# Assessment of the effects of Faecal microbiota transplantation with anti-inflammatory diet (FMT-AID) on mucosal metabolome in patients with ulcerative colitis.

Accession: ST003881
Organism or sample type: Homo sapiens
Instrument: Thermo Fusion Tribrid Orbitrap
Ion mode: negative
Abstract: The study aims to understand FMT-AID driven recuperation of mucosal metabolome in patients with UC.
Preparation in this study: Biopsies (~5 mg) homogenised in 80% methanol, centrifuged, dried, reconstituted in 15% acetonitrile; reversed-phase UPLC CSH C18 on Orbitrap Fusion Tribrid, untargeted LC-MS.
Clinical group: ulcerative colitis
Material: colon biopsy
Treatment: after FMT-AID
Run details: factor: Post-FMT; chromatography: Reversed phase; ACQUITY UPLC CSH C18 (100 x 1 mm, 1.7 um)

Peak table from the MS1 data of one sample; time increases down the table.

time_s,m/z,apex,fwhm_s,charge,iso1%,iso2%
719,156.930,4.4e4,14,-,-,-
719,202.918,4.3e4,12,-,-,-
719,138.869,4.2e4,12,-,-,-
719,144.904,3.6e4,11,-,-,-
719,145.923,3.5e4,82,-,-,-
719,110.943,3.3e4,12,-,-,-
719,268.907,3.3e4,14,-,-,-
719,146.901,3.2e4,12,-,-,-
719,158.928,3.2e4,12,-,-,-
719,328.881,3.1e4,12,-,-,-
719,184.858,2.7e4,14,-,-,-
719,140.868,2.3e4,12,-,-,-
719,328.890,2.3e4,37,-,-,-
719,256.881,2.3e4,12,-,-,-
719,112.940,2.2e4,12,-,-,-
719,258.878,2.1e4,14,-,-,-
719,216.977,2.0e4,21,-,-,-
719,270.906,2.0e4,11,-,-,-
719,192.890,1.6e4,11,-,-,-
719,308.970,1.5e4,14,-,-,-
719,114.939,1.3e4,7,-,-,-
719,257.919,1.2e4,50,-,-,-
719,148.900,1.2e4,7,-,-,-
719,172.958,1.1e4,16,-,-,-
719,115.957,1.1e4,23,-,-,-
719,336.895,1.1e4,11,-,-,-
719,326.866,9.9e3,9,-,-,-
720,440.889,8.2e4,36,-,-,-
720,260.916,6.6e4,39,-,-,-
720,174.829,6.3e4,12,-,-,-
720,200.920,5.9e4,12,-,-,-
720,260.902,3.9e4,43,-,-,-
720,390.874,3.1e4,32,-,-,-
720,174.827,3.0e4,14,-,-,-
720,262.912,2.7e4,32,-,-,-
720,176.826,2.6e4,11,-,-,-
720,334.898,2.5e4,12,-,-,-
720,226.966,2.3e4,44,-,-,-
720,100.935,2.2e4,21,-,-,-
720,402.885,2.1e4,12,-,-,-
720,115.923,2.1e4,32,-,-,-
720,130.947,2.1e4,34,-,-,-
720,330.878,1.7e4,12,-,-,-
720,570.847,1.7e4,30,-,-,-
720,134.922,1.5e4,43,-,-,-
720,182.900,1.5e4,50,-,-,-
720,197.852,1.4e4,7,-,-,-
720,324.869,1.3e4,9,-,-,-
720,404.882,1.0e4,9,-,-,-
720,83.931,9.9e3,37,-,-,-
720,244.948,9.9e3,48,-,-,-
720,213.964,9.3e3,12,-,-,-
720,191.919,8.7e3,11,-,-,-
722,154.974,7.0e4,37,-,-,-
722,204.957,2.9e4,34,-,-,-
722,238.078,2.3e4,25,-,-,-
722,526.849,1.2e4,30,-,-,-
722,164.072,1.1e4,68,-,-,-
722,126.979,1.1e4,43,-,-,-
722,398.887,1.0e4,14,-,-,-
724,133.923,5.6e4,53,-,-,-
724,328.904,4.5e4,32,-,-,-
724,294.954,3.3e4,23,-,-,-
724,287.612,2.2e4,23,-,-,-
724,100.922,1.9e4,64,-,-,-
724,316.135,1.4e4,14,-,-,-
724,349.039,1.2e4,16,-,-,-
724,396.877,1.1e4,34,-,-,-
724,638.834,1.0e4,18,-,-,-
724,256.992,9.9e3,14,-,-,-
724,250.888,9.3e3,34,-,-,-
724,283.264,8.6e3,23,-,-,-
726,246.075,6.3e4,23,-,-,-
726,231.052,5.7e4,25,-,-,-
726,508.877,4.6e4,39,-,-,-
726,91.013,3.6e4,20,-,-,-
726,166.994,3.6e4,28,-,-,-
726,315.127,2.9e4,27,-,-,-
726,396.891,2.7e4,34,-,-,-
726,576.864,2.4e4,37,-,-,-
726,100.926,2.2e4,44,-,-,-
726,458.862,2.0e4,34,-,-,-
726,115.923,2.0e4,32,-,-,-
726,330.899,1.8e4,37,-,-,-
726,136.894,1.7e4,36,-,-,-
726,394.892,1.7e4,28,-,-,-
726,266.919,1.6e4,34,-,-,-
726,506.197,1.5e4,18,-,-,-
726,233.067,1.1e4,18,-,-,-
726,464.879,1.0e4,16,-,-,-
726,249.964,1.0e4,16,-,-,-
726,482.877,9.4e3,21,-,-,-
726,334.969,9.0e3,12,-,-,-
726,264.935,8.3e3,20,-,-,-
726,462.880,8.0e3,16,-,-,-
728,300.902,3.9e4,68,-,-,-
728,270.971,3.3e4,30,-,-,-
728,242.976,3.0e4,28,-,-,-
728,284.878,2.6e4,23,-,-,-
728,320.953,1.9e4,27,-,-,-
